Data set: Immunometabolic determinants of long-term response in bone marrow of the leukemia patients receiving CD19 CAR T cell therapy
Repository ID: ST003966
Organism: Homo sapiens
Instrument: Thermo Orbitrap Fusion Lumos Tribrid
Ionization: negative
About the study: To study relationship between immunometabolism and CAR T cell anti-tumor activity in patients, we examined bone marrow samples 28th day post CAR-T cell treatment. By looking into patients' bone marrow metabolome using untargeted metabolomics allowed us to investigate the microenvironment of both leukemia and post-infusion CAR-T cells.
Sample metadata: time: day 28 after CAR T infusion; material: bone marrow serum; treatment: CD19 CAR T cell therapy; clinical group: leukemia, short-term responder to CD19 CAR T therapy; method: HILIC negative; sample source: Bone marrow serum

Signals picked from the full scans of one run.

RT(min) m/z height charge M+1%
1.25 295.191 1.3e5 - -
1.25 285.244 1.3e5 - -
1.25 197.155 1.2e5 - -
1.25 367.159 1.1e5 - -
1.25 385.133 1.1e5 - -
1.26 377.200 1.3e6 - -
1.26 233.155 3.2e5 - -
1.26 199.134 2.1e5 - -
1.26 337.238 1.9e5 - -
1.26 562.492 1.6e5 - -
1.26 235.972 1.4e5 - -
1.26 207.066 1.3e5 - -
1.26 379.216 1.1e5 - -
1.26 165.019 1.1e5 - -
1.26 144.051 9.8e4 - -
1.27 269.249 3.9e5 - -
1.27 124.991 3.7e5 - -
1.27 561.488 2.6e5 - -
1.27 299.149 1.1e5 - -
1.27 291.989 8.9e4 - -
1.28 411.348 7.5e5 1 30
1.28 242.176 5.8e5 - -
1.28 531.442 5.5e5 1 37
1.28 124.122 4.9e5 - -
1.28 375.185 4.1e5 - -
1.28 279.197 3.6e5 - -
1.28 96.960 2.6e5 - -
1.28 479.411 2.4e5 - -
1.28 533.458 2.2e5 - -
1.28 239.075 1.9e5 - -
1.28 469.390 1.8e5 - -
1.28 173.009 1.5e5 - -
1.28 231.992 1.5e5 - -
1.28 99.009 1.4e5 - -
1.28 267.196 1.3e5 - -
1.28 297.280 1.1e5 - -
1.28 177.056 1.1e5 - -
1.28 118.933 8.3e4 - -
1.29 371.190 7.4e5 1 27
1.29 195.139 4.1e5 - -
1.29 383.154 4.0e5 - -
1.29 505.426 4.0e5 1 37
1.29 515.411 3.3e5 - -
1.29 453.395 2.9e5 - -
1.29 178.994 1.8e5 - -
1.29 605.239 1.8e5 - -
1.29 307.028 1.5e5 - -
1.29 415.216 1.4e5 - -
1.29 218.997 1.1e6 - -
1.29 555.442 9.9e5 1 36
1.29 477.395 9.9e5 1 28
1.29 529.427 6.9e5 1 36
1.29 179.071 6.4e5 - -
1.29 167.035 5.3e5 - -
1.29 93.009 3.9e5 - -
1.29 223.061 3.8e5 - -
1.29 305.216 3.6e5 - -
1.29 439.380 2.7e5 - -
1.29 431.139 2.6e5 - -
1.29 341.196 1.6e5 - -
1.29 391.180 1.5e5 - -
1.29 213.113 1.5e5 - -
1.29 255.197 1.4e5 - -
1.29 129.031 1.4e5 - -
1.29 98.025 1.2e5 - -
1.29 160.943 1.1e5 - -
1.29 144.049 8.7e4 - -
1.31 451.380 1.2e6 1 34
1.31 286.000 1.1e6 1 9
1.31 199.007 5.9e5 - -
1.31 178.296 5.7e5 - -
1.31 459.349 4.8e5 1 28
1.31 289.999 4.2e5 - -
1.31 250.976 4.2e5 - -
1.31 277.184 3.7e5 - -
1.31 463.380 3.1e5 - -
1.31 527.411 2.3e5 - -
1.31 251.096 1.9e5 - -
1.31 512.360 1.5e5 - -
1.31 158.943 1.4e5 - -
1.31 169.087 1.4e5 - -
1.31 104.010 1.3e5 - -
1.31 239.092 8.4e4 - -
1.32 451.343 1.2e6 - -
1.32 547.437 8.0e5 1 38
1.32 499.380 7.9e5 1 32
1.32 437.364 4.8e5 1 32
1.32 291.200 4.6e5 - -
1.32 395.317 4.4e5 1 28
1.32 409.333 3.6e5 - -
1.32 263.023 3.4e5 - -
1.32 397.333 3.3e5 - -
1.32 335.099 2.3e5 - -
1.32 281.132 1.8e5 - -
1.32 261.044 1.8e5 - -
1.32 423.004 1.4e5 - -
1.32 171.056 1.3e5 - -
1.32 215.002 1.2e5 - -
1.32 461.364 8.2e5 1 27
1.32 571.437 6.3e5 1 49
1.32 471.348 6.2e5 1 30
1.32 551.468 5.9e5 1 36
1.32 327.291 5.6e5 - -
1.32 569.478 3.9e5 - -
1.32 280.124 3.1e5 - -
1.32 581.514 2.9e5 - -
1.32 469.354 2.7e5 - -
1.32 160.937 2.5e5 - -
1.32 174.934 1.6e5 - -
1.32 383.317 1.3e5 - -
1.32 242.013 1.1e5 - -
1.33 579.499 1.2e6 1 36
1.33 431.317 1.0e6 - -
1.33 545.422 8.6e5 1 37
1.33 405.301 6.3e5 1 29
1.33 407.317 5.2e5 1 29
1.33 403.359 4.1e5 - -
1.33 479.374 3.6e5 - -
1.33 510.344 3.2e5 - -
1.33 248.973 2.4e5 - -
1.33 481.390 2.1e5 - -
1.33 381.301 1.9e5 - -
1.33 250.145 1.4e5 - -
1.33 339.018 1.4e5 - -
1.33 206.155 1.3e5 - -
1.33 121.044 1.1e5 - -
1.34 385.169 6.6e5 1 25
1.34 425.328 6.2e5 - -
1.34 453.232 5.7e5 1 25
1.34 508.328 4.4e5 - -
1.34 543.406 2.0e5 - -
1.34 116.010 1.9e5 - -
1.34 469.333 1.7e5 - -
1.34 441.302 1.5e5 - -
1.34 228.981 1.4e5 - -
1.34 587.433 1.3e5 - -
1.35 515.375 1.2e6 1 32
1.35 249.007 1.1e6 - -
1.35 453.359 1.0e6 1 28
1.35 393.301 1.0e6 1 35
1.35 397.169 7.2e5 1 22
1.35 589.448 6.9e5 1 44
1.35 413.201 5.2e5 - -
1.35 388.253 4.1e5 - -
1.35 225.008 3.4e5 - -
1.35 234.008 3.3e5 - -
1.35 452.347 3.1e5 - -
1.35 413.328 3.0e5 - -
1.35 454.282 3.0e5 - -
1.35 475.343 2.6e5 - -
1.35 347.296 1.8e5 - -
1.35 401.343 1.6e5 - -
1.35 553.484 1.5e5 - -
1.35 640.480 1.3e5 - -
1.36 567.463 1.2e6 1 37
1.36 565.448 8.8e5 1 37
1.36 449.328 8.1e5 1 28
1.36 658.491 7.8e5 1 47
1.36 530.370 6.8e5 - -
1.36 429.301 6.8e5 1 32
1.36 487.343 5.0e5 1 27
1.36 411.312 4.8e5 - -
1.36 602.428 4.0e5 1 46
1.36 531.371 3.9e5 - -
1.36 182.989 3.8e5 - -
1.36 423.312 3.5e5 - -
1.36 477.359 2.9e5 - -
1.36 636.450 2.8e5 - -
1.36 369.301 2.7e5 - -
1.36 167.108 2.5e5 - -
1.36 200.039 2.4e5 - -
1.36 638.465 2.1e5 - -
1.36 513.359 2.1e5 - -
1.36 207.139 2.0e5 - -
1.36 447.312 2.0e5 - -
1.36 359.281 1.9e5 - -
1.36 297.134 1.7e5 - -
1.36 159.943 1.6e5 - -
1.36 630.460 1.3e5 - -
1.37 479.338 1.0e6 1 28
1.37 656.475 9.7e5 1 48
1.37 523.437 8.5e5 1 32
1.37 526.339 6.6e5 1 29
1.37 409.296 6.1e5 1 24
1.37 386.237 5.2e5 - -
1.37 286.039 4.1e5 - -
1.37 500.323 3.5e5 - -
1.37 415.286 3.4e5 - -
1.37 654.460 3.4e5 1 52
1.37 554.370 3.1e5 1 39
1.37 563.432 2.9e5 - -
1.37 582.402 2.8e5 - -
1.37 355.286 2.8e5 - -
1.37 556.385 2.8e5 - -
1.37 428.266 2.7e5 - -
1.37 403.286 2.6e5 - -
1.37 552.355 2.4e5 - -
1.37 455.375 2.1e5 - -
1.37 525.452 1.8e5 - -
1.37 584.418 1.6e5 - -
1.37 357.101 1.1e5 - -
1.38 161.914 9.2e5 - -
1.38 363.254 9.0e5 1 27
1.38 513.416 7.7e5 1 31
1.38 533.385 7.7e5 1 32
1.38 528.355 6.4e5 1 44
1.38 469.390 5.6e5 1 30
1.38 551.306 5.2e5 - -
1.38 234.992 5.1e5 - -
1.38 220.147 4.9e5 - -
1.38 574.397 4.6e5 - -
1.38 609.474 4.5e5 1 39
1.38 580.386 4.3e5 - -
1.38 321.244 3.2e5 - -
1.38 459.312 3.1e5 - -
1.38 524.323 2.7e5 - -
1.38 607.459 2.6e5 - -
1.38 341.034 1.6e5 - -
1.38 605.443 1.6e5 - -
1.38 209.991 1.3e5 - -
1.39 600.413 1.1e6 1 33
1.39 315.254 1.1e6 1 21
1.39 309.171 8.4e5 1 23
1.39 611.490 4.6e5 1 47
1.39 367.286 4.4e5 - -
1.39 433.297 4.1e5 - -
1.39 327.254 2.9e5 - -
1.39 415.216 2.5e5 - -
1.39 502.339 2.4e5 - -
1.39 289.039 2.1e5 - -
1.39 598.397 1.8e5 - -
1.39 503.339 1.8e5 - -
1.39 383.280 1.6e5 - -
1.39 559.399 1.5e5 - -
1.40 455.248 1.2e6 1 25
1.40 325.239 1.0e6 1 21
1.40 383.044 9.3e5 - -
1.40 507.369 8.1e5 1 40
1.40 277.144 5.7e5 - -
1.40 256.029 5.7e5 - -
1.40 209.155 3.5e5 - -
1.40 71.014 3.1e5 - -
1.40 421.296 1.9e5 - -
1.41 353.270 1.3e6 1 17
1.41 299.259 1.3e6 1 16
1.41 297.244 1.1e6 - -
1.41 307.028 8.0e5 - -
1.41 295.228 7.7e5 - -
1.41 407.281 6.8e5 1 25
1.41 209.082 6.1e5 - -
1.41 379.286 5.5e5 - -
1.41 253.145 5.1e5 - -
1.41 386.985 4.0e5 - -
1.41 267.197 4.0e5 - -
1.41 293.212 3.9e5 - -
1.41 339.066 3.4e5 - -
1.41 225.113 3.3e5 - -
1.41 329.176 3.2e5 - -
1.41 553.411 2.5e5 - -
1.41 239.075 2.4e5 - -
1.41 211.025 2.3e5 - -
1.41 202.087 1.8e5 - -
1.41 122.976 1.6e5 - -
1.41 158.912 1.5e5 - -
1.41 227.165 1.4e5 - -
1.42 377.270 1.3e6 1 22
1.42 241.181 1.2e6 - -
1.42 138.056 1.2e6 - -
1.42 215.165 1.0e6 - -
1.42 349.239 8.7e5 1 22
1.42 183.103 8.3e5 - -
1.42 323.223 7.4e5 1 21
1.42 269.212 6.9e5 - -
1.42 213.150 6.8e5 - -
1.42 220.976 6.2e5 - -
1.42 505.354 4.9e5 - -
1.42 243.197 4.4e5 - -
1.42 239.085 4.2e5 - -
1.42 191.056 3.3e5 - -
1.42 361.239 3.1e5 - -
1.42 217.062 2.9e5 - -
1.42 551.396 2.7e5 - -
1.42 455.338 2.2e5 - -
1.42 465.322 2.2e5 - -
1.42 108.045 2.1e5 - -
1.42 549.381 1.9e5 - -
1.42 381.265 1.5e5 - -
1.43 199.098 1.1e6 - -
1.43 239.165 1.0e6 - -
1.43 177.040 9.9e5 - -
1.43 425.201 9.6e5 1 27
1.43 331.192 9.0e5 - -
1.43 239.129 8.5e5 - -
1.43 401.201 7.9e5 1 23
1.43 385.239 7.2e5 - -
1.43 163.076 6.0e5 - -
1.43 223.134 4.6e5 - -
1.43 299.223 4.2e5 - -
1.43 249.113 3.6e5 - -
1.43 477.323 3.4e5 1 39
1.43 405.265 3.0e5 - -
1.43 375.254 3.0e5 - -
1.43 201.150 2.9e5 - -
1.43 327.218 2.8e5 - -
1.43 379.249 1.7e5 - -
1.43 162.982 1.6e5 - -
1.43 281.176 1.5e5 - -
1.43 173.072 1.5e5 - -
1.43 206.155 1.1e5 - -
1.44 85.029 1.3e6 - -
1.44 189.056 4.3e5 - -
1.44 160.040 3.9e5 - -
1.44 255.114 2.7e5 - -
1.44 449.292 2.0e5 - -
1.45 268.031 9.5e5 - -
1.45 335.099 7.7e5 - -
1.45 173.009 5.2e5 - -
1.45 111.009 3.8e5 - -
1.45 241.012 2.5e5 - -
1.45 237.150 1.6e5 - -
1.46 457.354 7.6e5 1 27
1.46 427.216 6.2e5 1 25
1.46 266.551 1.5e5 - -
1.46 572.381 9.3e4 - -
1.47 227.129 3.6e5 - -
1.47 265.075 2.6e5 - -
1.47 401.343 1.3e5 - -
1.47 181.062 9.9e4 - -
1.48 213.044 4.1e5 - -
1.48 95.025 1.3e5 - -
1.48 233.030 8.2e4 - -
1.49 146.966 1.2e6 - -
1.49 161.914 8.7e5 - -
1.49 413.164 8.5e5 1 22
1.49 581.322 6.7e5 1 29
1.49 557.321 6.6e5 1 27
1.49 335.223 6.2e5 1 23
1.49 585.353 5.8e5 1 22
1.49 583.337 5.2e5 1 29
1.49 211.097 2.8e5 - -
1.49 605.322 1.8e5 - -
1.49 374.219 1.2e5 - -
1.49 285.207 1.1e6 1 20
1.49 399.327 6.3e5 1 27
1.49 290.969 4.7e5 - -
1.49 399.185 3.5e5 - -
1.49 516.318 2.1e5 - -
1.49 143.991 1.2e5 - -
1.49 375.327 1.2e5 - -
1.49 373.311 9.8e4 - -
1.49 218.997 9.7e4 - -
1.49 162.914 9.4e4 - -
1.49 607.337 7.8e4 - -
1.50 407.244 3.1e5 - -
1.50 387.254 2.8e5 1 30
1.50 423.185 1.4e5 - -
1.50 201.906 1.0e5 - -
1.50 193.491 9.5e4 - -
1.51 180.055 3.2e5 - -
1.51 137.036 1.6e5 - -
1.51 164.034 1.5e5 - -
1.51 544.349 1.5e5 - -
1.51 213.056 9.5e4 - -
1.51 373.238 8.2e4 - -
1.52 211.134 2.3e5 - -
1.52 269.103 1.9e5 - -
1.52 337.039 1.1e5 - -
1.53 265.145 7.2e5 1 19
1.53 214.033 4.8e5 - -
1.53 114.020 2.7e5 - -
1.53 521.385 2.2e5 - -
1.53 299.142 1.9e5 - -
1.53 320.268 1.2e5 - -
1.53 118.992 8.2e4 - -
1.54 323.187 1.0e5 - -
1.54 297.056 8.4e4 - -
1.54 116.072 7.8e4 - -
1.55 350.140 3.2e5 - -
1.55 235.972 1.3e5 - -
1.55 355.249 1.2e5 - -
1.55 359.223 1.1e5 - -
1.55 475.305 1.1e5 - -
1.55 267.196 9.9e4 - -
1.56 173.118 8.1e5 - -
1.56 283.191 6.9e5 1 18
1.56 129.031 6.9e5 - -
1.56 319.264 6.1e5 - -
1.56 180.103 5.8e5 - -
1.56 130.066 2.3e5 - -
1.56 347.223 2.0e5 - -
1.56 346.283 1.8e5 - -
1.56 537.251 1.7e5 - -
1.56 169.087 1.6e5 - -
1.56 367.013 1.5e5 - -
1.56 245.067 1.4e5 - -
1.56 269.139 1.2e5 - -
1.56 237.970 1.1e5 - -
1.56 265.063 1.0e5 - -
1.56 626.348 1.0e5 - -
1.56 269.082 8.7e4 - -
